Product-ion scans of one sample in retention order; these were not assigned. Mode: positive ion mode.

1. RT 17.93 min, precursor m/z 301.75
150.0877 999
150.0912 882
91.0537 677
119.0822 653
161.0956 549
55.0533 544
171.1148 538
299.1642 536
169.0970 533
145.1025 531

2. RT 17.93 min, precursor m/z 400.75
207.0906 999
387.1938 152
387.1882 150
208.0939 136
153.0988 70
387.2048 51
180.0791 45
388.1972 44
388.1917 42
388.1861 41

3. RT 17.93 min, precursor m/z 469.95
190.0979 999
463.2826 375
460.2928 359
463.2886 299
460.2989 203
131.1161 119
120.0786 111
271.1971 98
461.2873 92
191.0999 89

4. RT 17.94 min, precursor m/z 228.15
105.0693 999
105.0665 870
119.0854 785
91.0537 742
129.0666 638
93.0675 586
128.0622 549
143.0837 540
131.0824 540
172.0859 538

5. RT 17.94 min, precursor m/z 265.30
105.0665 999
143.0820 786
157.0973 748
145.0992 725
105.0693 713
143.0853 682
119.0823 651
150.0895 622
145.1026 611
131.0841 590

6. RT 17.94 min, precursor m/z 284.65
280.2019 999
105.0679 934
145.0992 852
280.2066 842
119.0854 833
143.0837 795
132.0631 794
169.1007 744
160.0568 743
131.0841 680

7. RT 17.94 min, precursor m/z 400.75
207.0907 999
387.1939 135
208.0940 125
153.0988 68
388.2001 52
393.1978 45
180.0811 36
259.1388 34
206.0798 33
206.0858 32

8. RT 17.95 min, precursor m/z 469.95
190.0960 999
460.2930 350
463.2888 270
463.2827 264
271.1996 115
191.0980 99
131.1178 94
131.1146 94
120.0786 78
461.2935 68

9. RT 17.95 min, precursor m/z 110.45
58.0642 999
55.9339 903
81.9368 806
72.9370 358
59.0720 301
57.9327 262
77.0371 225
62.9289 175
91.0524 159
56.9411 150

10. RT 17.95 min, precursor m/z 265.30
105.0679 999
143.0837 952
119.0854 910
131.0824 901
119.0823 893
157.0991 819
145.0975 812
131.0857 780
150.0878 775
171.1167 737

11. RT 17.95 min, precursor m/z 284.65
171.1130 999
280.2042 995
105.0693 964
119.0823 928
168.1018 853
105.0665 837
108.0795 823
119.0869 817
143.0820 797
143.0853 793

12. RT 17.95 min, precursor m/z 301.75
145.1009 999
181.0979 964
150.0895 957
161.0957 939
169.0989 890
105.0693 845
173.0948 816
143.0837 808
136.0749 807
150.0929 797

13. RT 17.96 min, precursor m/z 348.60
342.2631 999
58.0631 859
58.0653 727
207.0887 583
207.0927 552
135.0794 467
161.0957 445
145.1009 440
161.0921 426
133.1010 424

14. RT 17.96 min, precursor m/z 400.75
207.0907 999
387.1884 124
208.0920 121
387.1967 115
387.1773 56
153.1006 55
393.1978 41
388.1918 40
180.0792 38
206.0818 36

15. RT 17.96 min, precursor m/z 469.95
190.0960 999
460.2870 327
463.2827 321
460.2990 301
191.1000 118
131.1146 116
131.1178 114
120.0786 110
460.3081 101
464.2865 96

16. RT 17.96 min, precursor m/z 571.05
83.0487 999
565.2248 817
519.2260 799
539.2264 785
517.2445 773
527.2124 772
545.1924 764
561.1967 745
529.2097 731
521.2177 712

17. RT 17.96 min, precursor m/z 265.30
119.0838 999
105.0664 999
143.0820 895
157.0973 856
131.0856 843
145.0991 834
131.0808 711
155.0803 702
117.0686 676
159.1168 668

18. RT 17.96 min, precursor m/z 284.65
173.0947 999
157.0991 719
119.0838 661
143.0820 590
280.1995 585
132.0631 548
105.0679 495
133.0977 482
171.1148 480
157.0956 474

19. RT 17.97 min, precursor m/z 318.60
150.0895 999
108.0795 882
168.1017 872
105.0679 869
108.0766 864
168.0981 827
150.0946 809
178.0839 742
119.0838 722
143.0836 698

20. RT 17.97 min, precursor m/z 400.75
207.0907 999
387.1911 160
392.2212 153
208.0939 137
387.1855 133
387.1994 116
392.2296 104
164.1409 60
389.2020 59
322.1051 58

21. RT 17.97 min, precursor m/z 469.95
190.0960 999
463.2857 488
460.2899 380
460.2960 332
460.2839 275
463.2736 273
191.0999 166
460.3050 121
131.1162 118
271.1995 101

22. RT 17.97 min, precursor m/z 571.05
276.1440 999
83.0461 775
83.0487 758
513.1942 689
559.2328 669
534.2208 619
531.1847 578
561.2531 543
555.2427 540
533.2543 534

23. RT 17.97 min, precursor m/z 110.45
58.0642 999
55.9338 908
81.9355 820
72.9345 310
59.0720 282
77.0371 260
57.9337 253
91.0537 161
62.9278 152
56.9400 148

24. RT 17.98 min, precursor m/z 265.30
131.0840 999
143.0836 893
105.0664 886
145.1025 842
119.0823 803
157.0973 801
159.1132 738
157.1008 712
161.0921 667
145.0991 612

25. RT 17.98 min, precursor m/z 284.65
173.0929 999
119.0823 938
145.0991 888
105.0679 882
173.0966 843
280.2042 790
143.0836 774
105.0708 740
157.1008 730
187.1076 718

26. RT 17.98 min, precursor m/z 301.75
105.0664 999
159.1150 971
105.0693 930
297.1474 913
157.0973 899
119.0838 891
145.0975 885
298.1744 864
298.1817 862
147.0794 799

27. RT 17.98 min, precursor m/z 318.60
105.0664 999
145.0975 938
157.0991 877
119.0838 870
183.1156 798
131.0840 794
315.1511 766
168.0999 764
121.1007 757
169.1007 750

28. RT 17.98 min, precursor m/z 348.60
173.0929 999
135.0794 967
119.0838 951
126.0903 910
105.0693 879
143.0836 852
207.0907 851
207.0987 800
123.0785 792
135.0761 785

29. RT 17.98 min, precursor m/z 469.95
190.0960 999
463.2857 747
463.2917 646
463.2796 584
460.2899 333
460.2809 236
460.2990 233
463.2675 217
464.2864 150
131.1162 140

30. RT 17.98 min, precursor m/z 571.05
276.1440 999
83.0499 781
519.2163 771
521.2208 768
557.2360 729
276.1393 695
544.1831 692
514.2347 666
560.2358 664
531.2429 662

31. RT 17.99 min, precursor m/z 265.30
105.0680 999
119.0824 877
143.0804 799
143.0837 755
157.1009 751
159.0779 736
131.0841 724
157.0957 712
173.0948 672
145.0992 667

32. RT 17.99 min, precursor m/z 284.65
105.0665 999
173.0948 939
143.0837 902
169.0990 847
173.0911 779
132.0648 761
160.0586 739
131.0825 727
187.1077 712
145.0992 706

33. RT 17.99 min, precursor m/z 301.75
157.0992 999
173.0967 962
145.1009 952
195.1130 874
119.0854 832
105.0680 827
131.0841 796
183.1138 761
298.1746 716
191.1059 698

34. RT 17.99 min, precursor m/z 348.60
119.0854 999
336.1251 998
119.0824 997
105.0694 992
145.0975 992
121.0653 871
157.1009 871
160.0746 839
143.0821 835
135.0795 823

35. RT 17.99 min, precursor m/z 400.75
392.2215 999
207.0908 253
393.2230 248
164.1428 235
182.1519 229
393.2175 217
393.2119 109
393.2036 93
387.1830 70
119.0839 69

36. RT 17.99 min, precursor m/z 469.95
190.0961 999
463.2890 906
463.2830 876
463.2739 412
460.2932 326
460.2872 263
460.3023 247
464.2898 194
464.2958 193
463.2648 160

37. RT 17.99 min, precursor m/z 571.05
83.0474 999
517.2448 671
541.1551 665
513.2709 657
515.2607 656
531.1592 631
535.2502 627
513.2327 619
557.2429 611
521.2211 604

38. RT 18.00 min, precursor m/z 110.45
58.0642 999
55.9328 807
81.9368 641
72.9370 316
59.0720 230
77.0372 225
57.9338 220
91.0524 205
56.9411 141
62.9267 140

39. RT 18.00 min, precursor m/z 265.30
143.0837 999
105.0680 769
157.0992 752
119.0839 678
121.0622 666
131.0857 639
129.0683 592
145.1009 549
145.0975 509
173.0930 495

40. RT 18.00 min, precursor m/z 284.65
119.0854 999
119.0824 987
193.1004 965
132.0632 953
173.0948 854
147.0778 834
105.0694 820
145.1009 777
181.1018 764
157.0992 747

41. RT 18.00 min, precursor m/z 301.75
119.0839 999
105.0694 931
299.1621 894
133.0994 883
197.0947 863
157.1009 850
145.0975 842
159.1151 835
169.0990 825
147.0778 824

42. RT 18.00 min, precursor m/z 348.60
145.0975 999
336.1225 973
336.1174 879
135.0811 844
223.1112 812
119.0808 794
107.0835 773
161.0958 760
157.0992 757
199.1122 755

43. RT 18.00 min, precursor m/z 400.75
392.2187 999
164.1428 300
393.2230 229
182.1538 221
207.0908 79
393.2063 75
392.2409 56
373.1603 45
394.2231 44
379.1888 42

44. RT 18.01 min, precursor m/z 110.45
58.0642 999
55.9338 833
81.9368 751
72.9369 692
59.0720 335
77.0371 268
91.0537 230
57.9348 223
62.9289 168
56.9411 156

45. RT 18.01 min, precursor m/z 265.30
143.0819 999
145.0991 839
105.0664 827
105.0693 752
143.0853 746
119.0853 735
157.1008 699
131.0824 678
173.0947 645
155.0855 607

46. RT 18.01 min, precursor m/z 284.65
193.1002 999
105.0679 976
131.0824 952
119.0838 888
132.0631 878
143.0819 808
107.0835 778
145.0974 771
173.0928 702
157.0991 686

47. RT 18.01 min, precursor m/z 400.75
392.2212 999
164.1409 270
393.2199 225
182.1498 212
393.2032 80
379.1857 53
207.0886 48
109.0625 45
135.0793 45
107.0835 44

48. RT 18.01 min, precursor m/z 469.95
463.2856 999
463.2947 595
190.0940 536
460.2929 194
464.2924 190
460.2869 183
464.2834 176
460.2809 163
461.2753 140
437.2107 104

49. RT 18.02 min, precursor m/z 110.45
58.0642 999
81.9368 965
55.9328 878
72.9357 409
59.0730 390
77.0371 279
57.9337 277
91.0523 196
56.9411 164
62.9278 156

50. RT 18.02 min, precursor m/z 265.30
105.0664 999
119.0838 985
131.0824 968
157.0973 950
143.0803 890
159.0778 829
145.0991 769
107.0835 762
157.1008 743
141.0689 732

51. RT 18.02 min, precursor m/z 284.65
145.0991 999
119.0823 998
159.1150 973
105.0679 966
193.1002 945
131.0856 872
143.0836 857
199.1081 853
157.0973 839
155.0872 803

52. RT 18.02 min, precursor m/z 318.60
157.0973 999
135.0777 921
105.0679 809
145.0974 781
119.0838 772
189.0888 762
225.1245 742
161.0921 714
199.1081 693
183.1136 679

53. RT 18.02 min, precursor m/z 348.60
335.1526 999
335.1603 800
119.0838 701
336.1171 625
171.1148 617
336.1248 604
135.0793 593
173.0928 567
157.0991 506
187.1095 503

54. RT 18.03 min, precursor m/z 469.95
463.2887 999
463.2826 966
190.0959 437
463.2675 259
464.2894 217
464.2803 214
464.2954 204
460.2929 155
460.3019 120
461.2693 120

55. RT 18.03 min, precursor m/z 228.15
58.0642 999
105.0680 982
119.0839 903
91.0524 761
93.0689 699
128.0591 681
143.0821 620
131.0841 573
145.0993 570
129.0667 564

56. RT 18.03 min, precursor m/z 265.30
105.0694 999
143.0837 975
157.0957 865
119.0839 856
105.0651 746
143.0804 683
119.0870 673
131.0825 631
145.0976 611
155.0856 604

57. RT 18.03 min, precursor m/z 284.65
109.0611 999
107.0836 992
145.0993 893
147.0778 872
119.0839 863
160.0586 854
143.0854 843
143.0821 830
159.1116 827
131.0857 800

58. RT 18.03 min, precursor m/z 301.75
145.0993 999
119.0839 983
193.1004 954
147.0778 857
131.0825 832
105.0694 795
157.1010 793
173.0930 752
298.2498 722
133.0978 701

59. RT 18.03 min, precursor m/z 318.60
316.1765 999
316.1715 855
119.0839 817
119.0870 709
185.0930 680
159.1134 657
143.0821 609
157.0992 602
157.1027 598
161.0922 598

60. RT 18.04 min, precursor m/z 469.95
463.2860 999
190.0942 399
464.2868 285
190.0903 184
464.2959 181
460.2903 176
464.2777 133
442.2895 122
445.1758 112
443.2170 108

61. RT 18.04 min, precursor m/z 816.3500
683.3381 999
683.3528 701
708.3943 562
705.3224 540
684.3441 529
708.4055 507
684.3331 491
713.3576 468
683.3602 453
677.2816 437

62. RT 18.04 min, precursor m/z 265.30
105.0665 999
131.0841 967
157.0992 900
105.0694 874
143.0837 828
119.0839 733
145.0993 682
119.0808 656
159.1134 635
155.0856 628

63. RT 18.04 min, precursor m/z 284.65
105.0680 999
132.0616 887
160.0604 873
131.0825 834
157.0974 834
131.0857 794
119.0824 759
145.0993 751
121.0622 747
183.1157 724

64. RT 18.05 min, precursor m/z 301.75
145.0993 999
131.0825 799
119.0854 752
159.0779 739
135.0811 678
288.1633 673
105.0680 668
157.1027 649
157.0992 639
299.1573 634

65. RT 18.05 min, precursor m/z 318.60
315.1638 999
119.0839 989
157.1010 966
183.1157 881
316.1790 772
145.0993 754
173.0967 745
159.0797 720
147.0795 712
107.0836 689

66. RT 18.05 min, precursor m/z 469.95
463.2860 999
190.0942 326
464.2868 252
461.2727 130
442.2924 126
457.1782 125
461.2607 124
441.1918 122
460.2963 119
442.2068 110

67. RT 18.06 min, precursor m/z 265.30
105.0680 999
119.0839 872
157.1010 856
143.0838 742
109.1022 715
173.0931 707
145.1010 655
129.0667 653
169.0972 644
159.1152 636

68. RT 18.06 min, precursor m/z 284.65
119.0839 999
157.0975 942
105.0695 883
160.0605 763
143.0855 754
107.0851 735
135.0746 733
173.0968 722
145.0993 721
131.0874 682

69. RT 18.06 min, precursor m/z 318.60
105.0709 999
229.1320 970
157.1010 918
105.0680 888
119.0839 862
161.0923 859
145.0959 851
145.0976 851
109.0612 779
159.1134 766

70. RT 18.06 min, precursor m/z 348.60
335.1556 999
336.1588 152
336.1536 150
335.1762 45
157.0993 45
119.0855 39
131.0842 39
175.1085 37
145.0993 34
337.1608 32

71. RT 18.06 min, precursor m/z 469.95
463.2862 999
464.2839 216
190.0923 202
464.2930 200
190.0962 168
461.2699 146
207.0909 125
463.3074 124
443.1995 120
437.2318 118

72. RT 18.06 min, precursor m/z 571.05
531.2371 999
531.2435 915
532.2407 413
531.2112 239
532.2568 228
539.2302 212
532.2212 197
532.2633 191
513.2266 191
529.2360 186

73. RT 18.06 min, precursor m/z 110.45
55.9339 999
58.0642 959
81.9369 823
72.9358 417
59.0720 306
77.0360 285
57.9338 273
56.9411 212
91.0525 190
62.9268 177

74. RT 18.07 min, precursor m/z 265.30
105.0695 999
109.0993 847
119.0824 748
129.0699 739
157.0975 707
157.1010 680
143.0821 664
143.0855 651
145.0976 644
169.0991 616

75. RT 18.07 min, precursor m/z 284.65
145.0993 999
119.0839 924
157.0957 870
131.0842 800
143.0821 775
159.0762 773
159.1170 734
105.0680 718
171.1150 681
107.0821 676

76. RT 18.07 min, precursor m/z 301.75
145.0976 999
105.0666 973
119.0855 943
143.0872 765
143.0838 740
173.0931 732
157.1010 717
189.0852 715
157.0975 707
129.0667 666

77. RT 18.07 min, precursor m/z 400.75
375.1755 999
123.0787 837
151.0716 758
173.0931 755
387.1722 741
392.2133 740
161.0941 731
373.2039 720
399.1753 711
199.1103 709

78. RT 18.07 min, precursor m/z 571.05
531.2371 999
531.2500 629
531.2565 399
532.2342 312
532.2407 298
532.2504 295
532.2212 254
532.2568 225
531.2079 203
513.2043 200

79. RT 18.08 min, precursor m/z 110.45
58.0642 999
55.9339 917
81.9368 824
59.0720 318
72.9358 316
57.9327 246
77.0372 232
91.0538 187
56.9411 174
62.9267 146

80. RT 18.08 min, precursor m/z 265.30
109.0992 999
105.0680 912
119.0839 785
145.1010 748
107.0850 747
169.0990 720
157.0992 713
143.0821 683
131.0841 652
129.0683 638

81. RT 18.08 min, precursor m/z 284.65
119.0824 999
105.0680 956
119.0854 883
157.0974 862
131.0825 848
107.0821 844
105.0708 820
143.0838 804
132.0648 802
133.0994 790

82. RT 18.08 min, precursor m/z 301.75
105.0680 999
119.0824 646
143.0838 644
145.1010 633
171.1168 626
157.0992 624
123.0786 563
173.0912 556
131.0841 541
299.1646 540

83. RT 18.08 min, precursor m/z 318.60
229.1298 999
105.0680 684
143.0854 650
211.1124 628
185.0910 599
145.0993 597
157.0992 578
119.0854 573
149.0954 569
257.1270 560

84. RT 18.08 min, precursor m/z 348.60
335.1555 999
336.1586 171
145.1010 25
105.0694 24
173.0948 24
135.0778 23
213.1264 23
119.0839 23
275.1001 22
335.1349 21

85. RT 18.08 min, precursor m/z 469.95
463.2860 999
463.2740 605
464.2808 208
464.2898 179
461.2697 171
464.2747 158
190.0961 145
463.2437 145
461.2184 137
463.2558 134

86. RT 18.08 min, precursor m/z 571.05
531.2369 999
531.2498 601
532.2469 317
532.2307 256
535.2471 215
532.2567 201
521.2565 200
555.2233 182
513.2073 181
563.2376 176

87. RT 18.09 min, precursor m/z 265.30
109.0978 999
109.1007 915
119.0854 867
129.0667 745
145.0993 739
143.0838 735
105.0665 709
157.0992 684
105.0694 676
131.0841 600

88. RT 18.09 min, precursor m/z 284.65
119.0839 999
143.0804 685
105.0680 647
107.0836 647
169.0972 610
143.0838 603
131.0873 599
161.0922 596
145.0976 592
157.0992 591

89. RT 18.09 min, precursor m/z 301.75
197.0672 999
119.0854 996
105.0694 980
105.0665 973
195.1170 963
145.0976 962
157.0974 949
299.1597 929
173.0912 879
119.0808 857

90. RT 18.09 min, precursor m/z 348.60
335.1555 999
336.1586 148
336.1509 84
105.0680 33
190.0864 33
176.1429 30
275.1024 29
119.0824 29
107.0836 28
337.1658 27

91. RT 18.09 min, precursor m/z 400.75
119.0854 999
387.1886 921
135.0778 920
387.1693 908
145.0993 844
377.1658 838
161.0958 836
145.0959 830
391.1685 830
107.0879 819

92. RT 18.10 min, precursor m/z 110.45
58.0642 999
55.9339 772
81.9368 699
72.9358 343
59.0720 289
57.9327 235
77.0372 214
56.9411 179
62.9267 165
91.0524 159

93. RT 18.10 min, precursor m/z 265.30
109.0992 999
105.0680 616
105.0708 605
119.0839 590
145.0975 586
187.1096 585
143.0837 584
157.1027 569
157.0992 545
159.1133 526

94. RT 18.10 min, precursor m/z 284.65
119.0854 999
105.0680 932
119.0824 822
171.1168 814
132.0648 806
145.0992 774
133.1010 745
107.0835 737
121.0993 702
105.0651 681

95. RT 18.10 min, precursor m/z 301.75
197.0711 999
169.0753 680
143.0854 668
155.0839 617
105.0680 594
119.0854 578
145.0975 567
299.1645 553
131.0825 541
145.1009 509

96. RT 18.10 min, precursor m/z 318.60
229.1340 999
257.1270 798
159.0797 661
143.0821 660
143.0854 640
229.1383 610
119.0854 602
315.1588 600
145.0992 582
105.0680 571

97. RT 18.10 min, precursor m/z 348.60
335.1555 999
336.1586 170
176.1410 108
190.0845 106
190.0903 79
119.0839 65
157.0992 61
173.0948 60
143.0854 52
123.0771 51

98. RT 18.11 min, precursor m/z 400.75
119.0839 999
389.1995 869
377.1740 863
109.0626 813
161.0940 777
377.1630 773
398.3481 769
393.1980 762
123.0802 752
157.1009 752

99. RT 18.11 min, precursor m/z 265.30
157.0992 999
105.0694 905
131.0825 790
119.0824 787
143.0821 763
145.0975 726
143.0854 714
169.1026 711
145.1009 694
159.0779 673

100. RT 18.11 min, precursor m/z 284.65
119.0824 999
105.0680 809
143.0821 788
157.0992 740
145.0992 739
131.0841 667
135.0811 639
173.0948 611
147.0795 573
132.0616 564

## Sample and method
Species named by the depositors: Water
Preparation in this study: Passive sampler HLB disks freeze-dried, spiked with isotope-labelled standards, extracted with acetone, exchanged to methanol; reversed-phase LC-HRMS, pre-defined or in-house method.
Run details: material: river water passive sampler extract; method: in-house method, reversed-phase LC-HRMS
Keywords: Network
Repository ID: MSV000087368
